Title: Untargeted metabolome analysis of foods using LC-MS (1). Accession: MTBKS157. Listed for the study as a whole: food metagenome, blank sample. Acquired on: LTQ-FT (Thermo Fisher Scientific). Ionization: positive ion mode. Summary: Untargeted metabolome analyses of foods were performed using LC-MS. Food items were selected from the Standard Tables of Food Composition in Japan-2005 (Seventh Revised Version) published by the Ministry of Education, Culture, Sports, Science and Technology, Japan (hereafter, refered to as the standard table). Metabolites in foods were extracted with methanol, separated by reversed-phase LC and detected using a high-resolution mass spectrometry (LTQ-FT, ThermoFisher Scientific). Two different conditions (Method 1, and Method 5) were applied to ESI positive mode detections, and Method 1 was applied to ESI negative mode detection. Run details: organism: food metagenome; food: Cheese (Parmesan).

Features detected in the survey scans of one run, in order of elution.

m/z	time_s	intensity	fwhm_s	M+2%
491.990	2781	5.4e5	12	-
1229.367	2781	5.0e5	14	-
491.890	2781	4.9e5	12	-
1128.278	2781	4.3e5	12	-
1229.540	2781	3.8e5	10	-
492.090	2781	3.6e5	10	-
492.174	2781	3.3e5	7	-
328.130	2781	3.2e5	9	-
491.791	2781	3.2e5	10	-
973.740	2781	3.1e5	12	-
994.865	2781	3.0e5	9	-
1230.119	2781	3.0e5	9	-
966.555	2781	2.9e5	12	-
1036.439	2781	2.7e5	7	-
1382.388	2781	2.7e5	7	-
720.191	2782	1.0e6	14	-
1144.647	2782	9.5e5	14	-
720.592	2782	9.2e5	15	-
983.865	2782	7.7e5	14	-
491.879	2782	7.5e5	12	-
677.969	2782	6.9e5	12	-
916.517	2782	6.2e5	17	-
819.631	2782	6.0e5	12	-
492.079	2782	5.3e5	12	-
789.155	2782	4.4e5	19	-
491.780	2782	4.3e5	12	-
678.169	2782	3.9e5	9	-
1024.047	2782	3.8e5	21	-
1229.790	2782	3.8e5	7	-
916.718	2782	3.2e5	12	-
993.865	2782	3.0e5	9	-
987.164	2782	2.8e5	10	-
915.716	2782	2.7e5	9	-
1199.309	2782	2.6e5	7	-
1082.168	2784	1.1e6	17	-
677.768	2784	9.8e5	15	-
777.937	2784	9.6e5	12	-
916.317	2784	8.8e5	10	-
899.737	2784	8.5e5	10	-
934.126	2784	7.0e5	14	-
